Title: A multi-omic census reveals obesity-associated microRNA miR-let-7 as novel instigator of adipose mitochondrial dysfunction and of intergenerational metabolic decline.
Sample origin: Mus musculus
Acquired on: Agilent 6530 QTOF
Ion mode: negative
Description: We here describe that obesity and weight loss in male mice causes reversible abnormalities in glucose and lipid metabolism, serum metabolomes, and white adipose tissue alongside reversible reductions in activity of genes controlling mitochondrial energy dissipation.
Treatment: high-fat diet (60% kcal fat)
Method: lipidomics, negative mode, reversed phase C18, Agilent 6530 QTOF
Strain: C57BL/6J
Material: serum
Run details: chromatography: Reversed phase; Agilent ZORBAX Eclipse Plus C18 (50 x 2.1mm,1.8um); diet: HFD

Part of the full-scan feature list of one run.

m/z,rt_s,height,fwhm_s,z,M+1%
735.538,295,2.1e3,10,-,-
269.089,295,2.1e3,14,-,-
1162.568,295,1.2e3,9,1,71
894.557,295,1.1e3,6,-,-
736.514,295,3.4e3,12,-,-
575.432,295,2.2e3,10,1,41
1086.583,295,1.8e3,9,1,60
775.575,295,1.5e3,6,-,-
1080.568,295,1.5e3,9,1,68
774.556,295,1.3e3,5,-,-
781.557,295,1.3e3,4,-,-
767.538,295,1.2e3,9,-,-
798.557,295,1.1e3,5,-,-
998.565,296,1.8e3,7,1,55
945.567,296,1.8e3,8,-,-
775.583,296,1.5e3,5,-,-
466.309,296,1.3e3,6,-,-
267.232,296,1.2e3,10,-,-
351.329,296,1.1e3,8,-,-
761.575,296,3.3e3,8,-,-
718.572,296,1.1e3,10,-,-
766.538,297,2.0e3,11,-,-
737.522,297,1.8e3,5,-,-
924.586,297,2.4e3,9,1,50
241.218,297,2.2e3,19,-,-
740.559,297,1.3e3,6,-,-
219.009,297,1.1e3,4,-,-
780.560,298,2.4e3,8,-,-
285.185,298,1.5e3,8,-,-
269.249,298,1.9e3,10,-,-
1022.564,298,1.5e3,7,1,71
195.085,299,1.7e3,13,-,-
305.163,299,1.3e3,4,-,-
1104.565,299,1.3e3,6,1,63
321.001,299,1.2e3,12,-,-
227.203,299,2.5e3,16,-,-
1110.584,299,1.8e3,7,1,58
171.138,299,1.5e3,4,-,-
994.577,299,1.4e3,7,-,-
1052.581,299,1.1e3,12,-,-
971.583,300,2.1e3,8,-,-
382.012,300,1.1e3,6,-,-
353.212,300,1.7e3,6,-,-
1192.584,300,1.1e3,6,1,61
253.034,301,2.0e3,10,-,-
439.380,301,1.9e3,16,-,-
579.416,301,1.1e3,7,-,-
277.186,301,2.8e3,57,-,-
702.544,301,1.9e3,8,1,46
538.482,301,1.3e3,7,-,-
325.312,301,1.1e3,4,-,-
113.074,302,1.9e3,29,-,-
577.447,302,2.0e3,6,-,-
728.561,302,1.2e3,4,1,62
852.572,303,2.2e3,12,1,54
401.140,303,1.5e3,12,-,-
565.443,303,1.3e3,4,-,-
1056.568,303,2.2e3,4,1,65
1062.583,303,2.1e3,3,1,76
1138.572,303,1.5e3,2,1,47
726.937,303,1.3e3,5,2,90
874.557,303,1.2e3,4,-,-
409.312,304,3.4e3,23,1,34
101.008,304,1.9e3,5,-,-
203.032,304,1.2e3,4,-,-
297.087,304,1.9e3,13,-,-
171.135,304,1.9e3,10,-,-
736.494,304,1.9e3,5,1,53
718.483,305,2.9e3,5,1,47
309.181,305,2.0e3,14,-,-
568.495,305,1.7e3,7,-,-
203.030,305,1.5e3,22,-,-
353.207,305,1.7e3,15,-,-
694.482,306,2.1e3,6,1,46
1656.134,306,2.1e3,6,1,98
176.058,306,1.4e3,13,-,-
210.041,306,1.1e3,7,-,-
760.493,307,3.4e3,8,1,59
135.031,307,1.9e3,20,-,-
1578.140,307,1.4e3,6,1,36
337.236,308,3.2e3,52,1,32
810.512,308,2.4e3,5,1,60
819.817,308,2.1e3,6,-,-
671.471,308,1.1e3,8,-,-
236.973,308,2.0e3,13,-,-
292.036,308,1.9e3,4,-,-
830.574,308,1.8e3,5,1,67
861.580,309,1.1e3,4,-,-
878.600,309,1.6e3,7,1,47
232.980,309,1.1e3,9,-,-
728.556,310,1.4e3,10,-,-
850.563,310,3.0e3,8,-,-
778.540,311,2.6e3,9,1,53
1670.136,311,1.9e3,5,1,100
700.573,311,1.8e3,7,1,55
104.036,311,1.4e3,20,-,-
774.515,312,1.1e3,5,-,-
805.575,312,1.8e3,10,-,-
240.975,312,1.1e3,18,-,-
421.331,313,2.9e3,8,1,30
851.566,313,2.0e3,7,-,-
872.590,313,1.8e3,3,-,-
791.611,313,1.8e3,4,-,-
309.185,313,1.5e3,7,-,-
195.048,313,1.3e3,7,-,-
780.555,314,1.1e3,9,-,-
288.015,314,1.3e3,4,-,-
1028.580,315,1.3e3,9,-,-
998.564,315,2.1e3,8,1,58
1022.564,315,1.3e3,10,1,54
1004.583,316,2.2e3,9,1,60
340.332,316,1.6e3,7,-,-
186.043,316,1.4e3,4,-,-
200.058,316,1.2e3,7,-,-
725.559,316,1.7e3,7,1,55
269.248,316,1.6e3,18,-,-
186.041,316,1.5e3,36,-,-
219.007,316,1.3e3,21,-,-
902.603,317,1.5e3,18,1,57
873.595,317,1.3e3,16,-,-
579.406,317,1.2e3,5,-,-
253.034,317,1.1e3,6,-,-
288.022,317,1.2e3,5,-,-
708.498,317,1.1e3,13,1,61
594.509,318,1.6e3,7,1,52
746.567,318,1.4e3,7,-,-
655.530,318,3.3e3,7,1,57
447.346,318,2.4e3,7,1,33
872.598,318,2.2e3,10,-,-
171.135,318,1.8e3,28,-,-
1626.161,319,1.9e3,11,1,76
894.578,319,1.4e3,5,-,-
309.178,319,1.7e3,13,-,-
745.601,320,2.0e3,4,-,-
927.573,320,1.2e3,3,-,-
893.593,320,1.1e3,5,-,-
973.598,320,1.8e3,10,-,-
1650.160,321,1.5e3,9,1,81
920.575,321,1.5e3,4,-,-
563.430,321,1.2e3,7,-,-
896.573,321,2.4e3,18,-,-
101.003,321,2.1e3,10,-,-
743.573,321,1.5e3,6,-,-
972.594,322,3.0e3,8,-,-
668.508,322,1.6e3,8,1,48
732.499,322,2.9e3,7,1,48
720.500,322,1.7e3,10,1,54
644.546,322,1.6e3,6,1,56
352.214,322,1.6e3,5,-,-
920.565,322,1.4e3,10,1,69
893.601,322,1.4e3,10,-,-
195.085,322,1.2e3,11,-,-
742.575,323,3.0e3,5,1,49
927.517,323,1.6e3,5,-,-
1031.602,323,1.4e3,9,1,60
927.599,323,1.2e3,5,-,-
1024.580,323,1.3e3,10,-,-
1546.077,323,1.1e3,7,-,-
657.544,324,2.8e3,8,1,43
507.357,324,1.1e3,8,-,-
365.032,324,1.1e3,19,-,-
1030.597,324,2.2e3,9,-,-
283.033,324,2.1e3,6,-,-
1000.578,324,1.9e3,13,1,60
225.007,324,1.5e3,2,-,-
171.132,325,1.5e3,4,-,-
341.116,325,1.1e3,12,-,-
1469.891,325,1.1e3,7,-,-
1088.599,325,1.4e3,10,1,68
101.007,326,1.6e3,3,-,-
202.033,326,1.2e3,7,-,-
291.202,326,2.2e3,8,-,-
269.093,326,1.7e3,14,-,-
101.004,327,1.6e3,9,-,-
284.269,327,1.2e3,18,-,-
912.595,327,2.8e3,6,1,65
197.051,327,2.1e3,52,-,-
469.030,327,1.3e3,9,-,-
212.098,327,1.2e3,4,-,-
815.627,328,2.5e3,7,-,-
734.511,328,1.4e3,9,-,-
1602.161,328,1.2e3,10,1,80
466.313,328,1.3e3,32,-,-
770.517,329,2.9e3,6,1,64
800.580,329,2.6e3,6,-,-
283.032,329,2.0e3,9,-,-
960.599,329,1.2e3,12,1,65
747.522,329,1.9e3,9,-,-
804.582,330,3.1e3,9,1,54
794.552,330,3.0e3,11,-,-
801.584,330,1.5e3,7,-,-
916.595,331,1.5e3,15,1,60
219.007,331,1.3e3,5,-,-
1660.168,331,1.4e3,8,1,91
156.030,331,1.3e3,33,-,-
796.548,332,1.4e3,9,-,-
803.609,333,2.2e3,8,-,-
309.181,333,1.5e3,7,-,-
212.101,333,1.3e3,10,-,-
852.586,333,1.2e3,4,-,-
795.556,334,2.0e3,11,-,-
928.534,335,1.2e3,10,-,-
841.598,335,3.2e3,10,-,-
856.603,335,2.7e3,17,-,-
285.182,335,1.8e3,27,-,-
874.567,335,1.1e3,4,-,-
828.598,336,2.0e3,3,-,-
203.032,336,1.9e3,26,-,-
1058.583,336,1.9e3,13,-,-
792.573,336,1.8e3,5,-,-
225.011,336,1.7e3,11,-,-
269.245,336,1.7e3,6,-,-
876.550,336,1.5e3,2,-,-
288.015,336,1.5e3,6,-,-
456.998,336,1.4e3,13,-,-
435.346,336,1.1e3,10,-,-
1064.601,337,2.2e3,14,1,65
353.208,337,1.5e3,12,-,-
575.433,337,1.4e3,6,-,-
1146.601,337,1.4e3,7,1,51
466.312,337,1.4e3,33,-,-
857.607,337,1.2e3,15,-,-
738.515,337,1.2e3,4,-,-
1059.586,337,1.2e3,13,-,-
224.026,338,3.1e3,15,-,-
469.030,338,3.0e3,8,-,-
253.034,338,1.7e3,11,-,-
1140.586,338,1.4e3,11,-,-
195.086,338,1.4e3,14,-,-
908.597,338,2.4e3,7,1,54
453.395,338,2.3e3,17,1,37
276.993,338,1.8e3,8,-,-
579.402,338,1.6e3,24,-,-
431.184,338,1.2e3,8,-,-
113.074,339,1.7e3,19,-,-
728.524,339,1.7e3,11,-,-
644.532,339,1.3e3,8,-,-
269.091,339,2.2e3,10,-,-
209.006,339,1.6e3,9,-,-
563.468,339,1.4e3,7,-,-
373.011,340,1.9e3,8,-,-
352.216,340,1.7e3,23,-,-
285.184,340,1.6e3,9,-,-
116.974,340,1.4e3,10,-,-
292.036,340,1.2e3,5,-,-
627.018,340,1.1e3,7,-,-
545.016,340,1.7e3,8,-,-
151.001,340,1.6e3,24,-,-
311.170,340,1.1e3,22,-,-
291.009,341,2.9e3,9,-,-
143.994,341,2.8e3,13,-,-
1482.902,341,2.3e3,6,1,89
388.033,341,1.5e3,9,-,-
422.133,341,1.4e3,10,-,-
335.037,341,1.4e3,12,-,-
159.978,341,1.1e3,20,-,-
780.519,341,2.9e3,7,1,60
341.114,341,2.0e3,11,-,-
577.446,341,1.2e3,20,-,-
551.033,341,1.2e3,7,-,-
353.212,341,1.1e3,7,-,-
173.080,341,1.1e3,6,-,-
291.200,342,2.2e3,13,-,-
858.527,342,2.1e3,6,-,-
101.005,342,1.8e3,10,-,-
269.248,342,1.6e3,9,-,-
878.610,342,1.4e3,6,-,-
782.535,342,1.3e3,10,-,-
992.523,342,2.3e3,4,1,51
309.179,342,1.9e3,13,-,-
475.212,342,1.6e3,32,-,-
798.529,342,1.6e3,8,1,57
882.494,342,1.4e3,3,-,-
61.990,342,1.3e3,11,-,-
1166.600,342,1.1e3,6,1,71
1090.617,343,2.3e3,5,1,69
776.543,343,2.1e3,7,1,47
934.615,343,1.4e3,5,1,62
834.532,343,1.5e3,5,-,-
778.593,344,2.2e3,8,1,50
572.482,344,1.4e3,5,-,-
650.497,344,1.2e3,7,1,53
1084.598,344,1.9e3,8,1,58
789.621,344,1.2e3,13,-,-
283.031,345,2.2e3,6,-,-
155.005,345,2.1e3,14,-,-
202.033,345,1.2e3,15,-,-
219.009,345,1.2e3,14,-,-
301.008,345,1.1e3,3,-,-
197.051,345,1.7e3,6,-,-
292.033,345,1.6e3,3,-,-
288.028,345,1.3e3,6,-,-
767.540,346,2.1e3,4,-,-
287.993,346,1.7e3,3,-,-
582.510,346,1.7e3,8,1,35
128.036,346,1.3e3,16,-,-
788.619,346,2.5e3,12,-,-
821.569,346,2.2e3,8,-,-
221.010,347,1.2e3,3,-,-
511.351,347,1.9e3,44,-,-
763.511,347,1.2e3,12,-,-
858.606,347,1.1e3,9,-,-
806.537,348,2.5e3,13,-,-
822.567,348,1.9e3,7,1,62
860.604,348,1.3e3,7,1,51
156.029,348,1.3e3,19,-,-
176.058,349,1.2e3,21,-,-
653.467,349,2.3e3,7,1,44
212.100,349,1.3e3,15,-,-
644.529,349,1.3e3,6,1,64
867.639,349,1.2e3,8,-,-
135.032,350,1.8e3,12,-,-
236.974,350,1.7e3,11,-,-
309.184,350,1.2e3,7,-,-
929.623,351,2.3e3,15,1,43
975.613,351,2.7e3,12,-,-
812.625,351,1.7e3,7,-,-
946.580,351,1.4e3,10,1,56
896.617,351,1.2e3,7,-,-
878.608,352,1.6e3,11,-,-
807.542,352,1.2e3,10,-,-
337.236,352,2.9e3,59,-,-
752.591,352,2.0e3,7,-,-
856.591,353,1.3e3,4,-,-
353.213,353,1.2e3,6,-,-
269.090,354,1.4e3,6,-,-
221.011,354,1.1e3,3,-,-
814.641,354,1.2e3,5,1,50
775.549,355,3.2e3,9,-,-
1026.596,355,2.6e3,10,1,66
172.033,355,2.0e3,26,-,-
855.582,355,1.9e3,6,-,-
832.579,356,3.1e3,3,-,-
217.123,356,2.1e3,6,-,-
899.628,357,1.9e3,5,-,-
1108.599,357,1.3e3,7,1,59
953.623,357,2.0e3,8,1,39
736.533,358,1.8e3,5,-,-
529.461,358,1.6e3,31,-,-
212.099,358,1.6e3,23,-,-
800.623,358,1.7e3,6,1,47
1114.617,358,1.5e3,11,1,56
740.604,359,2.0e3,6,-,-
778.614,359,1.6e3,8,1,58
288.011,359,1.5e3,4,-,-
824.772,359,1.3e3,5,-,-
918.621,359,1.9e3,9,1,64
374.994,359,1.8e3,14,-,-
988.549,360,2.3e3,6,1,56
269.095,360,1.7e3,5,-,-
203.032,360,1.5e3,28,-,-
353.208,360,1.4e3,5,-,-
976.624,360,2.2e3,10,1,58
225.007,360,1.9e3,5,-,-
450.366,360,1.4e3,12,-,-
288.014,361,1.7e3,13,-,-
984.605,361,1.2e3,6,1,60
467.411,361,1.1e3,21,-,-
277.187,361,2.4e3,11,-,-
637.468,361,1.8e3,6,-,-
819.602,361,1.5e3,25,-,-
1090.616,361,1.2e3,13,-,-
369.302,362,2.3e3,10,-,-
628.551,362,1.6e3,8,1,46
652.512,362,1.4e3,6,1,58
770.599,362,2.8e3,8,1,52
903.600,362,2.0e3,8,1,53
309.182,362,1.4e3,5,-,-
538.518,362,1.2e3,8,1,54
381.300,362,1.1e3,11,-,-
221.003,362,1.1e3,2,-,-
563.437,363,3.4e3,6,1,50
760.530,363,3.3e3,14,1,56
878.558,363,2.3e3,6,-,-
736.529,363,1.8e3,14,1,63
209.006,363,1.6e3,13,-,-
545.013,363,1.4e3,7,-,-
1006.538,364,1.8e3,7,1,51
225.011,364,1.8e3,13,-,-
762.540,364,1.6e3,19,-,-
294.181,364,1.6e3,58,-,-
253.033,364,1.5e3,14,-,-
582.546,365,3.4e3,7,1,40
221.006,365,1.3e3,4,-,-
796.586,365,2.0e3,9,-,-
1116.631,365,1.6e3,8,1,55
696.541,365,1.3e3,6,1,71
798.639,365,1.9e3,7,1,69
151.001,365,1.7e3,49,-,-
782.536,365,1.4e3,9,1,69
1028.604,365,1.4e3,10,1,73
363.255,365,1.3e3,5,-,-
1094.558,365,1.2e3,5,1,77
763.542,365,1.1e3,14,-,-
456.997,366,1.3e3,13,-,-
1028.614,366,1.3e3,8,1,79
924.575,366,1.2e3,4,-,-
393.374,366,2.1e3,8,-,-
489.277,366,2.0e3,5,-,-
597.352,366,1.2e3,10,1,52
